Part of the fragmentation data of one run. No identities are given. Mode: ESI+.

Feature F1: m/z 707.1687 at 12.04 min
mz:223.063 ab:3
mz:225.043 ab:3
mz:301.056 ab:2
mz:355.070 ab:2
mz:371.103 ab:2
mz:372.097 ab:2
mz:373.097 ab:5
mz:446.118 ab:2
mz:447.117 ab:2
mz:707.170 ab:100

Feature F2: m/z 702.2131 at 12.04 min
mz:223.064 ab:38
mz:225.042 ab:72
mz:285.010 ab:46
mz:297.081 ab:31
mz:299.062 ab:88
mz:355.068 ab:80
mz:359.027 ab:48
mz:371.099 ab:100
mz:372.102 ab:34
mz:445.118 ab:34

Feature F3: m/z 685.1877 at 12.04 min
mz:149.042 ab:33
mz:223.062 ab:69
mz:225.042 ab:65
mz:285.011 ab:71
mz:299.060 ab:69
mz:355.069 ab:100
mz:359.030 ab:47
mz:371.100 ab:90
mz:429.087 ab:43
mz:445.118 ab:42

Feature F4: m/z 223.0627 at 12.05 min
mz:82.944 ab:19
mz:155.974 ab:20
mz:172.988 ab:28
mz:182.960 ab:43
mz:200.971 ab:61
mz:209.014 ab:66
mz:223.061 ab:100

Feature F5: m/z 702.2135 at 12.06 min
mz:223.063 ab:51
mz:225.042 ab:56
mz:285.009 ab:48
mz:297.083 ab:31
mz:299.062 ab:86
mz:355.070 ab:91
mz:359.028 ab:42
mz:371.100 ab:100
mz:372.099 ab:30
mz:445.119 ab:45

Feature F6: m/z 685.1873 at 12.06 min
mz:149.044 ab:37
mz:223.062 ab:63
mz:225.043 ab:92
mz:285.011 ab:79
mz:299.060 ab:82
mz:355.070 ab:59
mz:356.069 ab:38
mz:359.028 ab:100
mz:371.102 ab:98
mz:445.118 ab:36

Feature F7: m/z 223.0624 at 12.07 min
mz:137.010 ab:23
mz:141.938 ab:30
mz:151.023 ab:35
mz:155.974 ab:65
mz:169.952 ab:27
mz:183.963 ab:27
mz:207.033 ab:70
mz:209.021 ab:64
mz:210.015 ab:42
mz:223.060 ab:100

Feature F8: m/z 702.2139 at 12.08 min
mz:223.062 ab:55
mz:225.042 ab:58
mz:267.002 ab:37
mz:299.064 ab:51
mz:355.068 ab:100
mz:356.072 ab:42
mz:371.101 ab:74
mz:373.099 ab:26
mz:445.121 ab:29
mz:447.117 ab:26

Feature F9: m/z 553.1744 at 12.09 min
mz:80.949 ab:2
mz:99.077 ab:2
mz:117.089 ab:2
mz:293.120 ab:3
mz:318.952 ab:3
mz:473.018 ab:2
mz:528.006 ab:3
mz:550.625 ab:6
mz:551.631 ab:3
mz:553.176 ab:100

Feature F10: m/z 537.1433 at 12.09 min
mz:81.031 ab:23
mz:173.986 ab:10
mz:207.037 ab:17
mz:212.969 ab:11
mz:227.045 ab:20
mz:233.956 ab:10
mz:272.166 ab:12
mz:329.088 ab:13
mz:374.100 ab:10
mz:537.141 ab:100

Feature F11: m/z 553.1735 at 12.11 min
mz:80.947 ab:2
mz:243.186 ab:2
mz:266.998 ab:2
mz:441.814 ab:3
mz:537.145 ab:2
mz:537.978 ab:3
mz:550.025 ab:2
mz:550.632 ab:3
mz:551.630 ab:3
mz:553.174 ab:100

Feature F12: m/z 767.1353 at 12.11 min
mz:137.106 ab:10
mz:175.128 ab:7
mz:207.028 ab:6
mz:225.050 ab:9
mz:359.036 ab:6
mz:419.990 ab:7
mz:457.374 ab:6
mz:613.488 ab:7
mz:765.055 ab:5
mz:767.142 ab:100

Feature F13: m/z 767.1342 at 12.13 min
mz:223.056 ab:3
mz:224.068 ab:3
mz:225.038 ab:4
mz:227.028 ab:3
mz:284.033 ab:2
mz:315.947 ab:3
mz:357.038 ab:3
mz:435.050 ab:3
mz:580.103 ab:3
mz:767.136 ab:100

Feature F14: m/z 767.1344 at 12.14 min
mz:149.042 ab:6
mz:211.045 ab:3
mz:244.806 ab:4
mz:350.773 ab:3
mz:419.998 ab:3
mz:490.040 ab:5
mz:564.081 ab:4
mz:580.112 ab:3
mz:765.518 ab:4
mz:767.138 ab:100

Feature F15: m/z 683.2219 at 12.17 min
mz:115.074 ab:10
mz:149.043 ab:7
mz:224.065 ab:7
mz:225.046 ab:9
mz:226.039 ab:11
mz:227.052 ab:7
mz:371.099 ab:10
mz:415.911 ab:7
mz:534.843 ab:7
mz:683.226 ab:100

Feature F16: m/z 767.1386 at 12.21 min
mz:87.976 ab:3
mz:156.946 ab:3
mz:198.069 ab:3
mz:224.046 ab:3
mz:227.040 ab:3
mz:391.317 ab:2
mz:553.914 ab:3
mz:582.115 ab:3
mz:596.217 ab:2
mz:767.133 ab:100

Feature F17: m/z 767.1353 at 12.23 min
mz:172.076 ab:5
mz:205.077 ab:4
mz:224.068 ab:5
mz:371.106 ab:5
mz:560.002 ab:4
mz:580.090 ab:5
mz:647.582 ab:5
mz:763.999 ab:4
mz:764.519 ab:9
mz:767.133 ab:100

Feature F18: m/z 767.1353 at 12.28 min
mz:124.084 ab:4
mz:190.021 ab:6
mz:287.042 ab:5
mz:372.110 ab:5
mz:421.006 ab:5
mz:563.631 ab:4
mz:578.885 ab:8
mz:743.133 ab:5
mz:764.035 ab:7
mz:767.135 ab:100

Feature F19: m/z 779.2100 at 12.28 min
mz:207.026 ab:21
mz:266.992 ab:41
mz:285.008 ab:24
mz:358.102 ab:21
mz:372.097 ab:29
mz:428.950 ab:27
mz:430.088 ab:24
mz:693.967 ab:44
mz:777.548 ab:23
mz:779.210 ab:100

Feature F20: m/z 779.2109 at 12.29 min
mz:225.075 ab:8
mz:299.061 ab:10
mz:355.076 ab:10
mz:356.072 ab:8
mz:357.047 ab:7
mz:359.028 ab:9
mz:373.095 ab:8
mz:445.118 ab:7
mz:447.117 ab:7
mz:779.210 ab:100

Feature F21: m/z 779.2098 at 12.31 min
mz:148.998 ab:11
mz:149.061 ab:14
mz:225.044 ab:13
mz:297.082 ab:13
mz:300.062 ab:12
mz:356.072 ab:19
mz:357.066 ab:15
mz:361.014 ab:12
mz:371.106 ab:22
mz:779.209 ab:100

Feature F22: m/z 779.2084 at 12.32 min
mz:285.016 ab:11
mz:285.132 ab:10
mz:300.064 ab:8
mz:371.103 ab:16
mz:372.100 ab:16
mz:373.109 ab:8
mz:445.127 ab:15
mz:447.119 ab:18
mz:448.127 ab:8
mz:779.209 ab:100

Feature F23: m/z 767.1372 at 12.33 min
mz:87.080 ab:14
mz:168.039 ab:16
mz:191.999 ab:11
mz:241.095 ab:10
mz:296.100 ab:9
mz:345.184 ab:12
mz:430.694 ab:10
mz:435.009 ab:12
mz:764.524 ab:12
mz:767.140 ab:100

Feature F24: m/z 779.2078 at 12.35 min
mz:147.055 ab:9
mz:225.043 ab:11
mz:355.074 ab:14
mz:356.066 ab:13
mz:359.027 ab:13
mz:371.103 ab:13
mz:446.118 ab:16
mz:447.117 ab:14
mz:653.476 ab:9
mz:779.210 ab:100

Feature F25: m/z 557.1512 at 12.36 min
mz:188.904 ab:4
mz:299.058 ab:6
mz:301.051 ab:5
mz:357.065 ab:4
mz:358.069 ab:6
mz:373.093 ab:4
mz:447.118 ab:4
mz:490.762 ab:4
mz:554.362 ab:4
mz:557.150 ab:100

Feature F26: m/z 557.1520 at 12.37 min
mz:223.063 ab:3
mz:299.067 ab:3
mz:300.059 ab:3
mz:301.056 ab:4
mz:357.062 ab:4
mz:371.113 ab:3
mz:372.098 ab:4
mz:373.093 ab:5
mz:374.104 ab:3
mz:557.150 ab:100

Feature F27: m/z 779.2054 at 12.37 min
mz:225.045 ab:23
mz:285.002 ab:15
mz:299.063 ab:15
mz:300.064 ab:11
mz:355.106 ab:18
mz:357.066 ab:14
mz:371.104 ab:20
mz:427.160 ab:11
mz:431.081 ab:13
mz:779.211 ab:100

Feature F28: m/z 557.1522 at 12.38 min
mz:207.036 ab:5
mz:225.052 ab:8
mz:239.092 ab:4
mz:285.009 ab:9
mz:297.083 ab:7
mz:299.059 ab:6
mz:300.055 ab:6
mz:361.030 ab:6
mz:372.104 ab:6
mz:557.152 ab:100

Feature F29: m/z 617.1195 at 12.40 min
mz:209.010 ab:5
mz:225.037 ab:9
mz:226.045 ab:5
mz:267.005 ab:5
mz:283.021 ab:5
mz:299.066 ab:10
mz:300.066 ab:7
mz:301.058 ab:8
mz:356.063 ab:5
mz:617.119 ab:100

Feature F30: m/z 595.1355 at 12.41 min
mz:223.064 ab:25
mz:225.041 ab:34
mz:281.051 ab:15
mz:285.008 ab:17
mz:297.082 ab:36
mz:298.083 ab:15
mz:299.060 ab:100
mz:300.058 ab:20
mz:355.070 ab:32
mz:356.072 ab:15

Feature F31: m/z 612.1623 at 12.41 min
mz:223.062 ab:48
mz:225.044 ab:63
mz:267.001 ab:24
mz:281.053 ab:25
mz:283.031 ab:28
mz:285.005 ab:33
mz:297.082 ab:35
mz:299.062 ab:100
mz:355.072 ab:74
mz:356.068 ab:32

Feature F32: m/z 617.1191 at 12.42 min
mz:223.063 ab:5
mz:297.083 ab:7
mz:299.062 ab:6
mz:300.075 ab:2
mz:301.062 ab:3
mz:355.069 ab:4
mz:357.067 ab:6
mz:358.061 ab:2
mz:373.103 ab:2
mz:617.121 ab:100

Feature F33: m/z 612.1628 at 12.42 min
mz:223.064 ab:55
mz:225.043 ab:49
mz:281.051 ab:21
mz:283.032 ab:20
mz:285.010 ab:21
mz:297.083 ab:55
mz:299.062 ab:100
mz:300.063 ab:39
mz:355.071 ab:44
mz:356.075 ab:36

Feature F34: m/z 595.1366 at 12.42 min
mz:223.063 ab:42
mz:225.044 ab:22
mz:281.049 ab:22
mz:285.013 ab:18
mz:297.081 ab:37
mz:298.082 ab:15
mz:299.063 ab:100
mz:300.057 ab:14
mz:301.059 ab:21
mz:355.069 ab:39

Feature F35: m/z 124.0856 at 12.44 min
mz:83.056 ab:1
mz:84.044 ab:2
mz:107.059 ab:3
mz:124.086 ab:100

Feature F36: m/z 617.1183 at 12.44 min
mz:225.033 ab:4
mz:227.033 ab:7
mz:267.995 ab:5
mz:297.079 ab:4
mz:298.088 ab:6
mz:299.060 ab:11
mz:300.058 ab:4
mz:301.063 ab:8
mz:357.064 ab:9
mz:617.120 ab:100

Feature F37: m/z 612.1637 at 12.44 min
mz:167.056 ab:27
mz:223.061 ab:89
mz:225.043 ab:68
mz:227.038 ab:26
mz:281.050 ab:26
mz:297.082 ab:47
mz:299.060 ab:100
mz:300.063 ab:60
mz:355.068 ab:95
mz:356.071 ab:36

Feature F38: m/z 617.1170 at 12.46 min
mz:223.060 ab:8
mz:224.067 ab:9
mz:225.041 ab:10
mz:225.060 ab:9
mz:299.063 ab:14
mz:301.059 ab:8
mz:355.065 ab:11
mz:356.071 ab:9
mz:357.070 ab:8
mz:617.119 ab:100

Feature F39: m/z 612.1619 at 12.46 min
mz:207.033 ab:25
mz:223.062 ab:40
mz:225.045 ab:48
mz:226.047 ab:15
mz:266.998 ab:22
mz:297.084 ab:32
mz:299.060 ab:100
mz:300.062 ab:18
mz:355.069 ab:48
mz:356.071 ab:25

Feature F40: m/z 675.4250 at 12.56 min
mz:167.052 ab:8
mz:225.043 ab:15
mz:225.180 ab:8
mz:364.016 ab:8
mz:446.711 ab:9
mz:503.907 ab:7
mz:666.964 ab:8
mz:671.523 ab:8
mz:673.557 ab:8
mz:675.427 ab:100

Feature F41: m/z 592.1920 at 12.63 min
mz:207.033 ab:33
mz:225.045 ab:100
mz:226.041 ab:23
mz:283.025 ab:24
mz:299.058 ab:39
mz:300.053 ab:22
mz:353.105 ab:23
mz:560.140 ab:29
mz:576.158 ab:51
mz:577.157 ab:31

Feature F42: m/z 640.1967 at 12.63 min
mz:223.067 ab:22
mz:225.041 ab:28
mz:239.094 ab:43
mz:281.050 ab:41
mz:285.005 ab:50
mz:299.060 ab:30
mz:355.069 ab:100
mz:356.074 ab:63
mz:373.074 ab:30
mz:578.142 ab:26

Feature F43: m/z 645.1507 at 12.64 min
mz:225.040 ab:7
mz:239.093 ab:15
mz:285.007 ab:12
mz:299.062 ab:12
mz:355.066 ab:9
mz:356.072 ab:12
mz:357.074 ab:33
mz:617.120 ab:11
mz:618.118 ab:7
mz:645.148 ab:100

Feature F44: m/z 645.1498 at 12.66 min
mz:137.060 ab:13
mz:149.039 ab:13
mz:251.969 ab:23
mz:268.002 ab:21
mz:350.218 ab:16
mz:355.074 ab:13
mz:357.060 ab:50
mz:378.119 ab:14
mz:580.131 ab:13
mz:645.149 ab:100

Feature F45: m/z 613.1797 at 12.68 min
mz:137.058 ab:9
mz:209.028 ab:9
mz:226.042 ab:13
mz:227.037 ab:21
mz:282.119 ab:9
mz:287.270 ab:7
mz:373.098 ab:7
mz:611.150 ab:9
mz:611.427 ab:9
mz:613.175 ab:100

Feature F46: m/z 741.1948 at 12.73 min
mz:149.044 ab:19
mz:167.053 ab:21
mz:225.041 ab:23
mz:239.094 ab:24
mz:281.049 ab:16
mz:299.060 ab:100
mz:300.062 ab:19
mz:359.027 ab:30
mz:429.089 ab:21
mz:503.104 ab:16

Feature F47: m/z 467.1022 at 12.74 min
mz:138.905 ab:2
mz:226.052 ab:5
mz:252.883 ab:3
mz:268.935 ab:4
mz:287.013 ab:3
mz:293.901 ab:2
mz:342.988 ab:3
mz:372.793 ab:4
mz:431.071 ab:3
mz:467.101 ab:100

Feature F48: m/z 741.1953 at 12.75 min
mz:149.042 ab:15
mz:239.095 ab:25
mz:283.028 ab:16
mz:299.061 ab:100
mz:300.063 ab:24
mz:355.067 ab:29
mz:359.026 ab:29
mz:415.043 ab:17
mz:429.090 ab:40
mz:503.106 ab:36

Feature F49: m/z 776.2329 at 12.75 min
mz:223.063 ab:37
mz:225.043 ab:48
mz:285.003 ab:28
mz:297.080 ab:27
mz:299.062 ab:81
mz:355.072 ab:54
mz:359.026 ab:35
mz:371.102 ab:100
mz:372.104 ab:33
mz:445.119 ab:29

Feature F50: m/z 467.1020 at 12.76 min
mz:85.100 ab:3
mz:207.032 ab:3
mz:219.097 ab:3
mz:265.131 ab:4
mz:271.257 ab:3
mz:361.028 ab:4
mz:382.874 ab:4
mz:388.918 ab:4
mz:427.180 ab:4
mz:467.104 ab:100

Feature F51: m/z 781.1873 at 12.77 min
mz:224.061 ab:4
mz:281.053 ab:4
mz:285.011 ab:4
mz:300.058 ab:3
mz:355.067 ab:6
mz:356.064 ab:5
mz:371.101 ab:6
mz:372.103 ab:3
mz:373.101 ab:4
mz:781.188 ab:100

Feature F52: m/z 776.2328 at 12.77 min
mz:223.062 ab:37
mz:225.042 ab:33
mz:281.053 ab:50
mz:299.063 ab:100
mz:301.061 ab:43
mz:355.069 ab:51
mz:359.025 ab:64
mz:371.103 ab:59
mz:445.118 ab:25
mz:446.115 ab:38

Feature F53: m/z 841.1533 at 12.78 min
mz:147.065 ab:7
mz:167.053 ab:7
mz:173.989 ab:6
mz:190.904 ab:6
mz:564.069 ab:10
mz:574.662 ab:6
mz:580.107 ab:10
mz:640.081 ab:7
mz:839.175 ab:7
mz:841.158 ab:100

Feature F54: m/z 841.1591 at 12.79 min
mz:223.064 ab:11
mz:225.048 ab:6
mz:299.066 ab:9
mz:372.100 ab:9
mz:565.073 ab:14
mz:579.103 ab:6
mz:580.095 ab:6
mz:581.092 ab:8
mz:839.166 ab:8
mz:841.154 ab:100

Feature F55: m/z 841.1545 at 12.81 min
mz:147.064 ab:5
mz:149.046 ab:5
mz:297.079 ab:5
mz:355.067 ab:4
mz:357.075 ab:5
mz:420.993 ab:4
mz:564.084 ab:5
mz:580.105 ab:4
mz:581.102 ab:4
mz:841.159 ab:100

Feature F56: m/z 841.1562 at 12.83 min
mz:168.032 ab:12
mz:227.141 ab:12
mz:356.057 ab:12
mz:482.957 ab:12
mz:579.099 ab:11
mz:588.615 ab:11
mz:757.424 ab:11
mz:837.562 ab:11
mz:839.178 ab:13
mz:841.155 ab:100

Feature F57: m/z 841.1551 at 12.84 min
mz:167.058 ab:9
mz:192.002 ab:7
mz:214.111 ab:7
mz:224.059 ab:6
mz:416.041 ab:6
mz:508.432 ab:7
mz:565.087 ab:11
mz:582.111 ab:7
mz:653.151 ab:7
mz:841.156 ab:100

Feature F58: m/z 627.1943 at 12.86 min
mz:207.031 ab:4
mz:225.040 ab:12
mz:227.025 ab:3
mz:292.116 ab:3
mz:293.126 ab:6
mz:372.100 ab:3
mz:373.117 ab:4
mz:625.234 ab:5
mz:625.441 ab:3
mz:627.194 ab:100

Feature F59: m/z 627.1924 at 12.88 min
mz:225.043 ab:9
mz:226.042 ab:5
mz:227.039 ab:7
mz:291.124 ab:4
mz:292.127 ab:3
mz:293.125 ab:3
mz:373.093 ab:6
mz:447.119 ab:3
mz:625.222 ab:8
mz:627.193 ab:100

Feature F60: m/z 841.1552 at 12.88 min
mz:167.055 ab:5
mz:173.988 ab:7
mz:190.905 ab:5
mz:225.051 ab:13
mz:239.096 ab:6
mz:281.056 ab:7
mz:299.059 ab:6
mz:357.114 ab:7
mz:565.073 ab:5
mz:841.153 ab:100

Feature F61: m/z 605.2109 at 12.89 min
mz:163.003 ab:17
mz:223.067 ab:27
mz:225.041 ab:100
mz:226.042 ab:28
mz:291.128 ab:25
mz:325.202 ab:17
mz:355.071 ab:37
mz:371.103 ab:20
mz:429.082 ab:33
mz:431.094 ab:19

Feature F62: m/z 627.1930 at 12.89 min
mz:80.947 ab:4
mz:226.040 ab:7
mz:227.038 ab:4
mz:235.114 ab:4
mz:293.127 ab:5
mz:301.057 ab:4
mz:372.095 ab:4
mz:373.100 ab:10
mz:625.229 ab:8
mz:627.192 ab:100

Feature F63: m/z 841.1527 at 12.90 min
mz:149.051 ab:8
mz:163.110 ab:8
mz:227.027 ab:9
mz:301.213 ab:10
mz:302.074 ab:9
mz:355.061 ab:8
mz:461.952 ab:8
mz:837.320 ab:8
mz:837.550 ab:8
mz:841.159 ab:100

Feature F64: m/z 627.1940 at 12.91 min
mz:225.038 ab:5
mz:226.047 ab:5
mz:301.061 ab:13
mz:346.994 ab:6
mz:417.036 ab:5
mz:455.043 ab:4
mz:504.100 ab:6
mz:506.106 ab:5
mz:615.585 ab:5
mz:627.192 ab:100

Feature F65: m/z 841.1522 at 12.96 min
mz:269.975 ab:5
mz:342.999 ab:6
mz:355.062 ab:5
mz:366.975 ab:4
mz:373.088 ab:4
mz:490.092 ab:5
mz:564.073 ab:5
mz:699.546 ab:5
mz:839.174 ab:5
mz:841.154 ab:100

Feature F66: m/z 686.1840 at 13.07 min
mz:223.063 ab:40
mz:225.044 ab:44
mz:297.084 ab:54
mz:299.062 ab:74
mz:355.068 ab:81
mz:359.025 ab:30
mz:371.098 ab:100
mz:429.098 ab:30
mz:683.225 ab:67
mz:686.190 ab:67

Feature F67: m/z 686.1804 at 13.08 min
mz:223.062 ab:75
mz:224.064 ab:24
mz:225.043 ab:64
mz:285.008 ab:33
mz:297.081 ab:48
mz:299.061 ab:83
mz:355.069 ab:100
mz:371.101 ab:99
mz:429.092 ab:31
mz:686.184 ab:83

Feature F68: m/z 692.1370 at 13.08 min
mz:223.065 ab:10
mz:225.045 ab:30
mz:227.036 ab:13
mz:299.070 ab:12
mz:357.067 ab:14
mz:358.065 ab:12
mz:372.103 ab:13
mz:374.106 ab:17
mz:689.173 ab:13
mz:692.139 ab:100

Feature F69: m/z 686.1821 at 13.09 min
mz:223.062 ab:62
mz:225.042 ab:62
mz:285.010 ab:26
mz:297.080 ab:33
mz:299.061 ab:62
mz:355.070 ab:86
mz:356.071 ab:30
mz:371.101 ab:100
mz:429.088 ab:23
mz:686.181 ab:48

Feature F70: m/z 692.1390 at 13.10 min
mz:207.040 ab:9
mz:225.056 ab:17
mz:286.011 ab:13
mz:299.061 ab:12
mz:301.060 ab:9
mz:357.077 ab:9
mz:371.100 ab:17
mz:372.108 ab:8
mz:373.102 ab:9
mz:692.135 ab:100

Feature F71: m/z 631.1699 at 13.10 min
mz:223.064 ab:24
mz:225.051 ab:17
mz:299.062 ab:21
mz:300.059 ab:19
mz:301.068 ab:19
mz:355.065 ab:11
mz:357.072 ab:30
mz:358.070 ab:11
mz:373.098 ab:25
mz:631.169 ab:100

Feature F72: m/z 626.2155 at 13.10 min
mz:223.063 ab:38
mz:225.041 ab:100
mz:285.007 ab:51
mz:297.081 ab:31
mz:299.060 ab:61
mz:300.061 ab:25
mz:355.068 ab:54
mz:371.102 ab:84
mz:373.098 ab:22
mz:445.120 ab:21

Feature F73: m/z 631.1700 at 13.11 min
mz:223.059 ab:11
mz:225.045 ab:10
mz:226.041 ab:8
mz:227.035 ab:7
mz:285.010 ab:9
mz:286.011 ab:7
mz:301.059 ab:9
mz:357.070 ab:8
mz:373.100 ab:10
mz:631.171 ab:100

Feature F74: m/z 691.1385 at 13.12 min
mz:224.062 ab:14
mz:225.042 ab:19
mz:225.061 ab:13
mz:226.046 ab:17
mz:301.058 ab:19
mz:355.066 ab:23
mz:357.062 ab:15
mz:373.100 ab:16
mz:632.172 ab:14
mz:691.140 ab:100

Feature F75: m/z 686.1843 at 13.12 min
mz:223.064 ab:51
mz:225.045 ab:96
mz:283.030 ab:24
mz:297.086 ab:24
mz:299.063 ab:100
mz:300.064 ab:42
mz:355.066 ab:84
mz:371.101 ab:81
mz:372.103 ab:46
mz:373.097 ab:33

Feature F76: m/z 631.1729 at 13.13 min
mz:224.059 ab:12
mz:225.044 ab:13
mz:286.011 ab:15
mz:299.057 ab:16
mz:301.067 ab:16
mz:357.081 ab:14
mz:372.103 ab:18
mz:373.095 ab:34
mz:446.114 ab:11
mz:631.169 ab:100

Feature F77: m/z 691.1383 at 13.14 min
mz:223.065 ab:18
mz:225.043 ab:18
mz:227.049 ab:9
mz:299.063 ab:21
mz:300.061 ab:11
mz:301.057 ab:9
mz:355.072 ab:20
mz:357.065 ab:11
mz:372.100 ab:10
mz:691.139 ab:100

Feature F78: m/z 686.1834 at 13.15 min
mz:223.062 ab:76
mz:225.042 ab:85
mz:285.010 ab:23
mz:297.081 ab:43
mz:299.062 ab:95
mz:355.068 ab:99
mz:371.099 ab:100
mz:372.103 ab:42
mz:373.092 ab:33
mz:686.184 ab:28

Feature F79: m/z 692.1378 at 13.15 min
mz:224.063 ab:9
mz:225.043 ab:26
mz:226.040 ab:8
mz:227.038 ab:12
mz:300.058 ab:8
mz:301.057 ab:16
mz:356.072 ab:26
mz:357.069 ab:17
mz:373.096 ab:9
mz:692.138 ab:100

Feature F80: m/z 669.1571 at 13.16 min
mz:223.061 ab:76
mz:225.037 ab:30
mz:267.002 ab:28
mz:299.061 ab:73
mz:301.055 ab:30
mz:355.064 ab:100
mz:356.066 ab:59
mz:357.069 ab:60
mz:371.101 ab:30
mz:372.104 ab:31

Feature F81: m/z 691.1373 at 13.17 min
mz:223.064 ab:10
mz:225.043 ab:7
mz:297.082 ab:10
mz:299.071 ab:12
mz:300.063 ab:8
mz:355.071 ab:8
mz:356.067 ab:11
mz:357.069 ab:17
mz:373.093 ab:11
mz:691.136 ab:100

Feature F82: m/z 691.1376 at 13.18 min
mz:223.067 ab:10
mz:225.045 ab:26
mz:297.088 ab:12
mz:299.064 ab:22
mz:300.059 ab:15
mz:301.057 ab:12
mz:355.069 ab:19
mz:356.075 ab:12
mz:357.061 ab:9
mz:691.140 ab:100

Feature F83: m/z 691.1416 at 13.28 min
mz:153.003 ab:13
mz:284.099 ab:13
mz:284.818 ab:17
mz:297.091 ab:28
mz:299.061 ab:15
mz:346.961 ab:14
mz:371.105 ab:21
mz:373.101 ab:17
mz:431.080 ab:27
mz:691.141 ab:100

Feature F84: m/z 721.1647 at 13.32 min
mz:265.247 ab:11
mz:358.072 ab:8
mz:410.200 ab:9
mz:431.083 ab:13
mz:655.143 ab:8
mz:656.150 ab:12
mz:692.112 ab:8
mz:719.046 ab:8
mz:719.169 ab:100
mz:721.168 ab:87

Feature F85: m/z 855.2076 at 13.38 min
mz:225.042 ab:10
mz:285.008 ab:11
mz:299.060 ab:12
mz:355.069 ab:19
mz:356.070 ab:12
mz:371.101 ab:21
mz:372.100 ab:20
mz:373.099 ab:16
mz:446.119 ab:11
mz:855.206 ab:100

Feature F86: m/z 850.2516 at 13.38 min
mz:223.063 ab:36
mz:225.042 ab:50
mz:267.000 ab:23
mz:285.009 ab:54
mz:299.061 ab:93
mz:355.068 ab:89
mz:359.029 ab:38
mz:371.101 ab:100
mz:429.089 ab:29
mz:445.120 ab:36

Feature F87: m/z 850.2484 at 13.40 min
mz:225.043 ab:48
mz:285.013 ab:60
mz:299.062 ab:93
mz:355.068 ab:100
mz:357.064 ab:31
mz:359.027 ab:34
mz:371.099 ab:95
mz:372.098 ab:56
mz:373.097 ab:34
mz:445.117 ab:68

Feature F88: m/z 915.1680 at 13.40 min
mz:223.068 ab:18
mz:225.043 ab:18
mz:226.039 ab:12
mz:286.014 ab:11
mz:299.061 ab:18
mz:415.040 ab:15
mz:453.958 ab:11
mz:580.123 ab:14
mz:858.224 ab:12
mz:915.166 ab:100

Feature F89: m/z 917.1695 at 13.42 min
mz:129.090 ab:8
mz:185.945 ab:8
mz:247.932 ab:13
mz:319.931 ab:9
mz:321.938 ab:10
mz:565.961 ab:18
mz:641.097 ab:8
mz:913.193 ab:8
mz:915.175 ab:100
mz:917.160 ab:37

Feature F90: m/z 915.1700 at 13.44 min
mz:166.985 ab:13
mz:167.048 ab:22
mz:207.031 ab:15
mz:209.075 ab:17
mz:225.041 ab:19
mz:285.007 ab:30
mz:299.057 ab:21
mz:475.018 ab:15
mz:677.959 ab:16
mz:915.164 ab:100

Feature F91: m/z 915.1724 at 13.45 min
mz:150.041 ab:12
mz:167.055 ab:13
mz:226.045 ab:10
mz:371.095 ab:19
mz:507.076 ab:11
mz:580.106 ab:14
mz:653.110 ab:14
mz:655.106 ab:13
mz:677.971 ab:11
mz:915.174 ab:100

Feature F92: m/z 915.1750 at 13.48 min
mz:223.062 ab:14
mz:225.045 ab:25
mz:245.934 ab:14
mz:283.028 ab:17
mz:286.005 ab:13
mz:418.999 ab:19
mz:433.947 ab:15
mz:653.125 ab:18
mz:655.131 ab:21
mz:915.171 ab:100

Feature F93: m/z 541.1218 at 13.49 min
mz:167.056 ab:11
mz:174.075 ab:5
mz:211.042 ab:7
mz:283.048 ab:5
mz:299.060 ab:11
mz:300.062 ab:10
mz:301.065 ab:6
mz:505.107 ab:6
mz:506.114 ab:6
mz:541.121 ab:100

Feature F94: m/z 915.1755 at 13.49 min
mz:147.070 ab:7
mz:187.908 ab:9
mz:246.917 ab:11
mz:299.058 ab:9
mz:342.919 ab:7
mz:356.084 ab:12
mz:372.104 ab:9
mz:418.985 ab:13
mz:478.982 ab:11
mz:915.177 ab:100

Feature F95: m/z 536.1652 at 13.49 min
mz:167.055 ab:32
mz:281.052 ab:34
mz:299.062 ab:100
mz:300.062 ab:53
mz:344.976 ab:24
mz:415.033 ab:32
mz:503.101 ab:50
mz:504.116 ab:34
mz:519.148 ab:28
mz:521.132 ab:26

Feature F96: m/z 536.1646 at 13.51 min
mz:149.045 ab:30
mz:167.052 ab:11
mz:281.050 ab:18
mz:299.061 ab:100
mz:300.060 ab:14
mz:344.977 ab:18
mz:415.037 ab:11
mz:503.106 ab:28
mz:505.106 ab:13
mz:519.135 ab:13

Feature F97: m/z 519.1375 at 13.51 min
mz:167.053 ab:24
mz:239.090 ab:36
mz:283.036 ab:35
mz:299.060 ab:100
mz:300.073 ab:30
mz:301.055 ab:32
mz:344.976 ab:32
mz:359.033 ab:26
mz:415.043 ab:26
mz:504.116 ab:45

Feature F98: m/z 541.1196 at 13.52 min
mz:167.053 ab:2
mz:299.060 ab:4
mz:300.055 ab:3
mz:301.056 ab:6
mz:417.037 ab:3
mz:505.106 ab:8
mz:506.105 ab:3
mz:521.138 ab:5
mz:538.158 ab:3
mz:541.120 ab:100

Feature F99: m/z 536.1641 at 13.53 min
mz:167.054 ab:21
mz:239.094 ab:17
mz:299.060 ab:100
mz:300.062 ab:21
mz:301.061 ab:14
mz:344.970 ab:15
mz:359.030 ab:14
mz:503.111 ab:30
mz:504.108 ab:25
mz:505.106 ab:15

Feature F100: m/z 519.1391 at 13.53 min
mz:149.041 ab:24
mz:184.893 ab:15
mz:239.096 ab:16
mz:281.048 ab:24
mz:283.028 ab:47
mz:299.059 ab:100
mz:300.057 ab:15
mz:301.065 ab:43
mz:344.978 ab:30
mz:359.032 ab:19

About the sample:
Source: Citrus sinensis
Mass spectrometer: maXis 4G
Study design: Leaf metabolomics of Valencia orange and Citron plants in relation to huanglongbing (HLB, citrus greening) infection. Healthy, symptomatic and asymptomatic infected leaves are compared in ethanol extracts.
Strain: Valencia orange
Extract: ethanol
Material: leaf
Project: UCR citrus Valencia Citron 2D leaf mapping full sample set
